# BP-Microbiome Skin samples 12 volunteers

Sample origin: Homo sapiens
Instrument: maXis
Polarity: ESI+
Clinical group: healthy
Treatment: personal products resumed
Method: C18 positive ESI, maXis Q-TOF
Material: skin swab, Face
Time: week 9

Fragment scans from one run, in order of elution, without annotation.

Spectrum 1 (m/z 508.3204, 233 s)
1) 89.059[85]
2) 95.083[43]
3) 124.089[58]
4) 133.085[100]
5) 146.090[46]
6) 155.088[48]
7) 173.056[45]
8) 199.123[88]
9) 214.052[42]
10) 221.131[83]
11) 223.149[50]
12) 236.146[48]
13) 243.157[46]
14) 318.199[53]
15) 327.214[43]
16) 353.238[61]
17) 404.490[54]
18) 506.276[43]

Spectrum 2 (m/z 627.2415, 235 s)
1) 131.076[48]
2) 163.030[49]
3) 167.065[80]
4) 171.090[60]
5) 181.085[74]
6) 191.073[78]
7) 209.078[100]
8) 210.087[57]
9) 220.103[44]
10) 229.169[50]
11) 289.150[46]
12) 337.132[51]
13) 359.128[53]
14) 369.139[49]
15) 372.047[74]
16) 374.098[47]
17) 577.408[46]
18) 625.220[46]

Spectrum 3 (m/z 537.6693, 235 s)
1) 87.039[46]
2) 89.060[89]
3) 102.069[55]
4) 124.076[51]
5) 133.086[62]
6) 134.090[43]
7) 143.130[49]
8) 161.056[47]
9) 167.065[68]
10) 177.109[100]
11) 177.141[48]
12) 190.118[52]
13) 197.086[53]
14) 327.130[46]
15) 526.975[47]
16) 535.235[50]
17) 535.267[58]
18) 535.316[49]

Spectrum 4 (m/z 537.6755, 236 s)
1) 89.056[41]
2) 102.067[100]
3) 133.085[84]
4) 137.064[42]
5) 155.096[35]
6) 159.082[31]
7) 173.072[31]
8) 199.124[43]
9) 221.142[42]
10) 222.087[33]
11) 243.144[29]
12) 250.150[34]
13) 265.153[33]
14) 309.238[30]
15) 314.134[34]
16) 338.067[35]
17) 383.149[37]
18) 535.291[40]

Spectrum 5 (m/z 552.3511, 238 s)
1) 89.060[66]
2) 102.067[57]
3) 124.077[60]
4) 133.087[62]
5) 146.096[75]
6) 168.109[70]
7) 175.092[58]
8) 191.106[57]
9) 199.117[70]
10) 221.138[100]
11) 230.161[64]
12) 234.064[57]
13) 265.164[72]
14) 309.134[77]
15) 391.199[59]
16) 441.260[58]
17) 541.999[73]
18) 550.295[72]

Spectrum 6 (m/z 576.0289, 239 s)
1) 89.062[27]
2) 121.100[27]
3) 133.084[100]
4) 151.072[26]
5) 157.103[32]
6) 195.029[26]
7) 211.170[34]
8) 221.138[37]
9) 227.164[26]
10) 243.158[29]
11) 252.166[29]
12) 270.841[33]
13) 446.177[29]
14) 458.139[26]
15) 508.750[27]
16) 539.222[27]
17) 557.333[29]
18) 570.698[26]

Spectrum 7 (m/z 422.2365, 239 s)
1) 89.062[72]
2) 129.090[54]
3) 157.083[53]
4) 189.112[69]
5) 203.030[51]
6) 213.104[50]
7) 226.068[52]
8) 231.116[53]
9) 254.146[52]
10) 255.025[53]
11) 261.173[53]
12) 329.190[59]
13) 370.210[51]
14) 381.082[58]
15) 387.202[100]
16) 403.200[60]
17) 403.247[57]
18) 415.130[62]

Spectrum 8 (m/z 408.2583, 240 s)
1) 113.990[50]
2) 119.046[47]
3) 139.109[68]
4) 145.078[51]
5) 178.100[58]
6) 183.107[42]
7) 189.122[49]
8) 199.103[46]
9) 202.093[46]
10) 217.139[85]
11) 261.140[49]
12) 313.244[53]
13) 353.193[46]
14) 371.154[44]
15) 373.223[100]
16) 374.221[63]
17) 393.116[50]
18) 406.728[44]

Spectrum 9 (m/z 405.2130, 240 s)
1) 107.084[54]
2) 125.094[49]
3) 137.061[56]
4) 151.077[57]
5) 155.118[47]
6) 161.082[58]
7) 189.110[100]
8) 217.105[76]
9) 226.053[47]
10) 227.131[77]
11) 243.116[51]
12) 252.912[52]
13) 311.161[50]
14) 370.266[50]
15) 373.213[70]
16) 387.200[51]
17) 388.197[47]
18) 389.130[55]

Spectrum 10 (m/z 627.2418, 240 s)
1) 117.091[54]
2) 123.050[59]
3) 181.045[84]
4) 202.110[58]
5) 203.188[53]
6) 209.085[100]
7) 210.084[72]
8) 223.086[56]
9) 230.046[49]
10) 239.073[53]
11) 271.089[57]
12) 273.175[49]
13) 349.181[49]
14) 419.182[57]
15) 432.348[49]
16) 458.215[51]
17) 625.323[65]
18) 625.727[71]

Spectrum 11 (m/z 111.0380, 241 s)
1) 79.015[100]
2) 87.003[58]
3) 90.011[74]
4) 96.006[62]
5) 100.030[54]

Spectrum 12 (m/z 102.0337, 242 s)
1) 83.709[3]
2) 88.024[100]
3) 90.527[9]
4) 97.027[36]
5) 99.530[34]

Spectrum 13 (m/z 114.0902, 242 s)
1) 89.159[19]
2) 114.091[100]

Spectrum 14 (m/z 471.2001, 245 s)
1) 97.102[33]
2) 102.067[30]
3) 128.078[32]
4) 134.068[27]
5) 169.083[28]
6) 179.107[32]
7) 183.126[29]
8) 215.106[29]
9) 231.130[31]
10) 235.081[35]
11) 268.112[28]
12) 279.183[28]
13) 280.095[30]
14) 287.179[30]
15) 309.143[100]
16) 425.202[32]
17) 451.208[31]
18) 455.258[29]

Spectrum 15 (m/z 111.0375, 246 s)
1) 87.004[52]
2) 96.008[56]
3) 97.031[91]
4) 97.119[11]
5) 99.015[100]
6) 100.032[71]
7) 105.012[49]

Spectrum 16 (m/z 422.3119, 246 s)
1) 93.074[52]
2) 124.051[45]
3) 147.113[44]
4) 153.836[47]
5) 157.127[46]
6) 173.111[45]
7) 181.106[41]
8) 195.129[42]
9) 205.097[40]
10) 223.027[54]
11) 229.145[99]
12) 229.178[39]
13) 230.141[69]
14) 267.159[40]
15) 269.176[100]
16) 270.171[65]
17) 335.219[39]
18) 340.051[46]

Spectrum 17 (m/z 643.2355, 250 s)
1) 86.100[37]
2) 171.118[47]
3) 181.044[65]
4) 191.075[40]
5) 192.177[37]
6) 193.084[39]
7) 212.154[55]
8) 218.117[43]
9) 233.076[41]
10) 235.062[38]
11) 269.080[58]
12) 278.181[100]
13) 289.139[45]
14) 351.119[41]
15) 359.169[41]
16) 383.736[51]
17) 417.157[62]
18) 577.231[40]

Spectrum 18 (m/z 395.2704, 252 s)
1) 107.084[27]
2) 113.132[23]
3) 118.084[100]
4) 123.072[24]
5) 140.152[31]
6) 148.094[29]
7) 165.098[25]
8) 167.104[26]
9) 209.145[31]
10) 222.193[26]
11) 245.144[29]
12) 250.150[25]
13) 251.072[27]
14) 280.128[24]
15) 314.141[26]
16) 330.240[26]
17) 377.222[25]
18) 395.274[24]

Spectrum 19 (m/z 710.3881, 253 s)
1) 165.049[15]
2) 177.115[20]
3) 178.077[16]
4) 199.142[16]
5) 218.094[16]
6) 233.121[28]
7) 251.059[18]
8) 278.142[16]
9) 278.190[100]
10) 286.116[16]
11) 311.101[18]
12) 314.113[16]
13) 380.106[15]
14) 381.216[17]
15) 411.182[18]
16) 534.146[17]
17) 634.295[16]
18) 699.662[15]

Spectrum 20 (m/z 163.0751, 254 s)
1) 84.958[14]
2) 95.015[24]
3) 105.034[19]
4) 131.044[20]
5) 143.993[20]
6) 145.104[22]
7) 163.078[100]

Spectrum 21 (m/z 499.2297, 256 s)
1) 99.084[26]
2) 102.071[35]
3) 133.100[26]
4) 139.076[36]
5) 163.063[25]
6) 175.099[29]
7) 179.102[26]
8) 187.080[37]
9) 191.076[30]
10) 222.066[27]
11) 247.071[26]
12) 261.110[100]
13) 262.107[29]
14) 298.177[33]
15) 315.097[30]
16) 427.111[25]
17) 497.239[25]
18) 497.276[56]

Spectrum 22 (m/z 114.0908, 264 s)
1) 83.061[27]
2) 114.091[100]

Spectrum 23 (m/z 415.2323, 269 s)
1) 100.050[68]
2) 101.057[54]
3) 121.060[48]
4) 125.095[82]
5) 125.101[57]
6) 159.117[85]
7) 167.112[49]
8) 170.059[50]
9) 210.115[55]
10) 227.121[47]
11) 228.183[53]
12) 236.128[47]
13) 285.108[50]
14) 316.160[73]
15) 381.272[47]
16) 396.220[50]
17) 397.272[58]
18) 415.233[100]

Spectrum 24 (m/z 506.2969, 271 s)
1) 115.075[61]
2) 155.103[59]
3) 168.102[58]
4) 171.103[56]
5) 177.117[57]
6) 181.123[60]
7) 188.221[58]
8) 191.109[89]
9) 199.122[79]
10) 221.128[69]
11) 301.174[67]
12) 379.229[56]
13) 402.242[58]
14) 453.249[100]
15) 471.256[83]
16) 472.374[57]
17) 489.313[63]
18) 503.338[60]

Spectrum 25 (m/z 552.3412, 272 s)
1) 87.043[60]
2) 89.061[65]
3) 117.054[65]
4) 118.095[63]
5) 128.116[64]
6) 133.082[64]
7) 177.109[100]
8) 183.971[64]
9) 218.108[64]
10) 227.131[62]
11) 290.230[75]
12) 300.926[67]
13) 305.176[62]
14) 396.228[60]
15) 507.244[66]
16) 521.323[60]
17) 533.347[70]
18) 549.285[69]

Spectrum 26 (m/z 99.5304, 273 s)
1) 79.017[25]
2) 90.261[14]
3) 90.525[100]
4) 96.767[16]
5) 97.027[51]
6) 97.041[80]
7) 99.532[43]

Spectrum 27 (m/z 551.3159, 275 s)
1) 89.059[80]
2) 133.084[36]
3) 137.093[36]
4) 155.096[34]
5) 197.077[35]
6) 240.110[35]
7) 245.141[40]
8) 245.244[36]
9) 285.840[42]
10) 290.218[49]
11) 290.307[45]
12) 295.181[36]
13) 295.677[35]
14) 337.101[36]
15) 446.739[37]
16) 503.424[36]
17) 549.371[100]
18) 551.318[70]

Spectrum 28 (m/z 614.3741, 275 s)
1) 80.054[43]
2) 89.058[59]
3) 102.066[43]
4) 124.081[59]
5) 133.082[100]
6) 137.063[31]
7) 155.104[26]
8) 168.106[26]
9) 177.113[37]
10) 204.778[27]
11) 210.118[45]
12) 221.143[45]
13) 235.191[26]
14) 271.122[27]
15) 295.950[29]
16) 344.218[27]
17) 393.262[28]
18) 501.138[30]

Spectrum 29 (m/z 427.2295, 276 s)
1) 85.099[26]
2) 89.056[25]
3) 96.091[24]
4) 101.058[29]
5) 112.086[25]
6) 135.110[25]
7) 156.006[27]
8) 159.125[26]
9) 167.086[24]
10) 185.122[33]
11) 193.112[28]
12) 198.131[29]
13) 201.094[30]
14) 243.129[24]
15) 290.138[24]
16) 379.117[22]
17) 409.302[26]
18) 427.223[100]

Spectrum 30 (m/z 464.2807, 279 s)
1) 134.070[53]
2) 159.120[100]
3) 165.100[57]
4) 213.120[43]
5) 227.128[43]
6) 245.141[81]
7) 250.150[48]
8) 259.162[45]
9) 275.153[48]
10) 275.202[56]
11) 287.166[43]
12) 297.145[57]
13) 346.197[50]
14) 377.199[45]
15) 409.273[58]
16) 429.249[59]
17) 433.262[48]
18) 447.261[49]

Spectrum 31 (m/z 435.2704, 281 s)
1) 123.114[78]
2) 164.116[70]
3) 181.119[83]
4) 209.085[70]
5) 210.129[60]
6) 215.115[61]
7) 223.157[65]
8) 229.155[74]
9) 245.132[82]
10) 289.173[96]
11) 295.147[70]
12) 324.163[73]
13) 337.209[71]
14) 351.205[100]
15) 386.393[84]
16) 398.189[64]
17) 399.253[69]
18) 433.213[78]

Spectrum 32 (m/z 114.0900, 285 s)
1) 75.915[2]
2) 90.025[22]
3) 96.078[18]
4) 114.090[100]

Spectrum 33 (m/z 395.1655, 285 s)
1) 130.047[22]
2) 151.106[28]
3) 169.153[28]
4) 173.098[27]
5) 189.125[24]
6) 218.969[24]
7) 263.062[24]
8) 313.212[29]
9) 327.137[30]
10) 335.222[27]
11) 359.283[23]
12) 365.276[27]
13) 366.287[23]
14) 377.235[25]
15) 378.273[24]
16) 389.961[23]
17) 393.218[36]
18) 395.166[100]

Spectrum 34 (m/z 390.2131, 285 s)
1) 109.103[42]
2) 125.094[36]
3) 139.111[31]
4) 151.116[34]
5) 163.104[36]
6) 173.078[100]
7) 183.099[40]
8) 209.116[37]
9) 249.182[35]
10) 265.200[38]
11) 267.085[37]
12) 299.118[31]
13) 313.219[33]
14) 355.240[33]
15) 371.204[41]
16) 371.967[31]
17) 373.183[51]
18) 374.198[33]

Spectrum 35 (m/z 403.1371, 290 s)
1) 97.991[24]
2) 101.059[24]
3) 151.111[21]
4) 187.091[26]
5) 213.076[22]
6) 247.022[29]
7) 251.113[32]
8) 283.060[39]
9) 295.222[25]
10) 329.081[21]
11) 352.909[21]
12) 358.062[22]
13) 367.243[23]
14) 369.268[24]
15) 373.092[50]
16) 383.332[24]
17) 389.118[21]
18) 403.138[100]

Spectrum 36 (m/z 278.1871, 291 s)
1) 88.949[18]
2) 91.057[34]
3) 105.067[34]
4) 121.076[40]
5) 124.135[39]
6) 161.094[42]
7) 170.994[38]
8) 178.074[32]
9) 179.081[36]
10) 183.107[37]
11) 189.037[44]
12) 192.094[30]
13) 204.130[12]
14) 219.051[32]
15) 224.990[38]
16) 261.246[47]
17) 268.102[53]
18) 278.187[100]

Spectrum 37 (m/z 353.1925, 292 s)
1) 143.842[25]
2) 147.120[32]
3) 157.080[40]
4) 157.097[29]
5) 169.003[35]
6) 204.170[41]
7) 207.109[43]
8) 217.076[25]
9) 219.104[26]
10) 246.163[41]
11) 289.092[33]
12) 307.214[47]
13) 312.245[31]
14) 318.274[74]
15) 320.199[31]
16) 351.126[25]
17) 351.221[65]
18) 353.191[100]

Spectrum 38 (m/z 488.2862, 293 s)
1) 89.058[40]
2) 107.096[36]
3) 112.078[38]
4) 135.126[46]
5) 137.093[37]
6) 163.109[34]
7) 164.098[46]
8) 227.128[100]
9) 228.132[34]
10) 245.139[39]
11) 285.171[41]
12) 305.211[41]
13) 313.018[37]
14) 453.242[63]
15) 453.339[69]
16) 454.252[35]
17) 471.259[37]
18) 471.342[35]

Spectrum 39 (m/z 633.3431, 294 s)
1) 115.082[62]
2) 151.077[55]
3) 155.097[63]
4) 165.098[56]
5) 175.094[55]
6) 177.112[57]
7) 191.112[69]
8) 202.133[58]
9) 225.116[68]
10) 227.125[73]
11) 233.089[75]
12) 258.091[55]
13) 274.151[61]
14) 378.034[65]
15) 415.237[100]
16) 470.346[56]
17) 488.280[62]
18) 514.257[77]

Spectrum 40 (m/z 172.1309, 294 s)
1) 83.085[59]
2) 109.872[35]
3) 114.090[44]
4) 149.940[53]
5) 149.982[35]
6) 155.105[100]
7) 167.130[6]
8) 172.133[72]

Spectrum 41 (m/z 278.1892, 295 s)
1) 95.044[22]
2) 119.089[31]
3) 149.014[63]
4) 155.061[61]
5) 163.983[84]
6) 168.043[39]
7) 178.082[58]
8) 183.066[64]
9) 183.101[92]
10) 191.139[100]
11) 194.075[80]
12) 202.087[98]
13) 204.099[66]
14) 215.176[56]
15) 248.091[61]
16) 255.917[59]

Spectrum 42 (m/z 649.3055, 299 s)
1) 95.085[34]
2) 111.082[38]
3) 155.071[71]
4) 157.100[49]
5) 171.106[49]
6) 173.079[70]
7) 191.101[40]
8) 217.109[77]
9) 269.112[35]
10) 291.134[33]
11) 335.186[39]
12) 353.234[33]
13) 362.209[37]
14) 551.276[37]
15) 551.318[33]
16) 617.336[34]
17) 647.339[52]
18) 649.314[100]

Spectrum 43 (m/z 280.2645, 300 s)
1) 82.028[60]
2) 83.964[55]
3) 95.067[61]
4) 113.984[67]
5) 149.029[25]
6) 150.145[52]
7) 177.091[75]
8) 197.195[45]
9) 204.079[57]
10) 205.097[60]
11) 233.159[50]
12) 237.174[71]
13) 247.235[41]
14) 251.075[69]
15) 261.169[60]
16) 262.266[100]
17) 263.197[75]
18) 264.121[70]

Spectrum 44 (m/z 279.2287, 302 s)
1) 137.139[69]
2) 139.069[33]
3) 146.097[44]
4) 147.084[51]
5) 149.063[16]
6) 153.168[17]
7) 175.147[38]
8) 191.142[59]
9) 205.085[74]
10) 218.102[21]
11) 220.947[100]
12) 233.141[43]
13) 237.161[96]
14) 238.029[40]
15) 260.203[45]
16) 261.233[54]
17) 266.147[73]
18) 279.232[61]

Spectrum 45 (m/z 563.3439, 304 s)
1) 80.054[44]
2) 147.065[38]
3) 171.100[48]
4) 179.110[45]
5) 185.127[49]
6) 227.134[38]
7) 243.160[39]
8) 267.059[41]
9) 305.141[43]
10) 323.183[40]
11) 365.159[39]
12) 367.197[48]
13) 371.212[55]
14) 373.212[46]
15) 397.159[46]
16) 515.358[45]
17) 556.690[39]
18) 561.338[100]

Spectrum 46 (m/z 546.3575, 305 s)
1) 125.098[100]
2) 127.112[81]
3) 161.059[64]
4) 203.066[65]
5) 207.140[58]
6) 211.105[65]
7) 215.141[60]
8) 223.205[73]
9) 286.179[80]
10) 357.127[62]
11) 363.288[98]
12) 365.257[61]
13) 387.195[61]
14) 402.158[80]
15) 417.214[61]
16) 418.206[60]
17) 470.001[57]
18) 475.213[58]

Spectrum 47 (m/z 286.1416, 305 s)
1) 105.038[19]
2) 113.084[16]
3) 123.088[28]
4) 133.066[18]
5) 135.043[17]
6) 136.974[20]
7) 143.046[21]
8) 164.146[20]
9) 172.103[28]
10) 175.084[21]
11) 185.106[18]
12) 201.053[72]
13) 202.055[27]
14) 218.114[16]
15) 225.184[17]
16) 269.109[21]
17) 270.154[23]
18) 286.140[100]

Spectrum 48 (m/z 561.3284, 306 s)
1) 114.101[65]
2) 127.105[58]
3) 140.065[66]
4) 150.062[62]
5) 217.155[100]
6) 224.150[60]
7) 228.108[65]
8) 234.164[64]
9) 311.101[77]
10) 339.185[64]
11) 355.212[85]
12) 387.238[58]
13) 401.242[61]
14) 431.316[71]
15) 445.291[61]
16) 481.225[58]
17) 525.334[59]
18) 543.316[70]

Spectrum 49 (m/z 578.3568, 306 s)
1) 83.047[52]
2) 122.027[52]
3) 157.080[49]
4) 171.103[61]
5) 175.097[68]
6) 181.127[65]
7) 185.046[50]
8) 189.111[54]
9) 231.124[49]
10) 249.113[56]
11) 275.202[54]
12) 321.189[59]
13) 373.223[53]
14) 387.242[79]
15) 401.266[56]
16) 421.260[51]
17) 561.338[75]
18) 575.312[100]

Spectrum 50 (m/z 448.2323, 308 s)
1) 120.006[37]
2) 133.065[100]
3) 140.072[50]
4) 151.077[38]
5) 151.101[50]
6) 157.083[39]
7) 175.115[34]
8) 187.120[38]
9) 195.134[40]
10) 208.086[44]
11) 232.110[44]
12) 235.145[57]
13) 279.108[40]
14) 297.131[38]
15) 329.081[42]
16) 429.958[45]
17) 445.219[69]
18) 445.286[36]

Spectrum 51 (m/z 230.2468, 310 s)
1) 95.086[10]
2) 97.993[7]
3) 99.985[6]
4) 169.065[15]
5) 195.820[4]
6) 230.244[100]

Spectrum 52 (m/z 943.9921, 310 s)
1) 139.015[62]
2) 263.158[41]
3) 303.095[40]
4) 319.161[44]
5) 333.125[49]
6) 365.139[46]
7) 403.207[53]
8) 411.169[43]
9) 439.270[50]
10) 453.275[55]
11) 474.315[41]
12) 523.139[50]
13) 533.351[43]
14) 574.302[47]
15) 641.277[48]
16) 709.364[41]
17) 832.266[44]
18) 943.985[100]

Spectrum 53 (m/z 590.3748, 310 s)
1) 95.083[52]
2) 156.990[50]
3) 157.093[54]
4) 171.099[51]
5) 193.079[53]
6) 195.098[53]
7) 211.168[54]
8) 217.137[53]
9) 227.129[91]
10) 235.166[50]
11) 321.131[55]
12) 359.222[47]
13) 401.212[100]
14) 415.234[84]
15) 536.298[50]
16) 555.335[81]
17) 566.289[48]
18) 588.310[50]

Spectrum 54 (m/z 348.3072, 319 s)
1) 109.097[29]
2) 124.956[28]
3) 125.050[28]
4) 125.101[35]
5) 158.959[30]
6) 163.137[28]
7) 165.101[36]
8) 173.090[28]
9) 199.182[30]
10) 209.160[25]
11) 233.153[33]
12) 241.174[31]
13) 267.150[31]
14) 289.089[26]
15) 294.117[30]
16) 305.965[26]
17) 330.310[31]
18) 348.312[100]

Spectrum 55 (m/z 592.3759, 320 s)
1) 93.069[75]
2) 107.082[71]
3) 150.133[74]
4) 161.077[70]
5) 163.119[69]
6) 168.100[90]
7) 189.108[76]
8) 193.121[86]
9) 237.150[100]
10) 256.163[74]
11) 275.196[81]
12) 280.098[75]
13) 369.231[70]
14) 377.242[81]
15) 501.370[70]
16) 503.129[71]
17) 574.308[70]
18) 575.357[71]

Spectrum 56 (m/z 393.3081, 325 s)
1) 107.085[23]
2) 123.116[33]
3) 125.092[30]
4) 126.053[27]
5) 149.029[38]
6) 155.143[22]
7) 164.118[28]
8) 165.093[31]
9) 167.037[22]
10) 179.150[22]
11) 211.044[23]
12) 269.266[22]
13) 276.209[23]
14) 317.249[27]
15) 335.229[27]
16) 335.314[23]
17) 374.155[23]
18) 393.304[100]

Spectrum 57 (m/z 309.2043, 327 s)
1) 97.101[100]
2) 100.110[82]
3) 127.069[92]
4) 177.170[55]
5) 195.098[57]
6) 195.134[48]
7) 214.923[68]
8) 216.134[85]
9) 219.216[74]
10) 221.154[51]
11) 290.165[89]
12) 291.193[94]
13) 291.222[58]
14) 291.259[94]
15) 292.197[48]
16) 293.213[71]
17) 307.180[68]
18) 307.231[82]

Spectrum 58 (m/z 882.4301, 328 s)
1) 122.106[55]
2) 143.066[54]
3) 173.080[57]
4) 177.075[51]
5) 198.083[51]
6) 233.095[55]
7) 264.127[56]
8) 273.181[68]
9) 389.224[52]
10) 461.126[56]
11) 476.783[54]
12) 562.257[59]
13) 661.992[61]
14) 806.270[53]
15) 865.435[88]
16) 866.430[100]
17) 867.396[52]
18) 867.444[88]

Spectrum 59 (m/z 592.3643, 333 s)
1) 102.067[72]
2) 120.960[49]
3) 123.079[68]
4) 227.123[100]
5) 289.031[51]
6) 289.139[87]
7) 290.147[86]
8) 306.175[55]
9) 309.182[63]
10) 311.128[81]
11) 312.154[59]
12) 329.135[72]
13) 337.106[75]
14) 343.145[61]
15) 415.230[75]
16) 537.343[60]
17) 538.404[56]
18) 539.396[50]

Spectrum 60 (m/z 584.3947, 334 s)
1) 101.059[28]
2) 125.092[35]
3) 153.097[29]
4) 169.094[31]
5) 185.073[29]
6) 189.108[34]
7) 206.123[40]
8) 248.094[35]
9) 262.085[37]
10) 271.269[33]
11) 277.142[35]
12) 284.186[100]
13) 285.190[32]
14) 286.183[28]
15) 301.211[42]
16) 361.177[29]
17) 505.066[36]
18) 533.296[32]
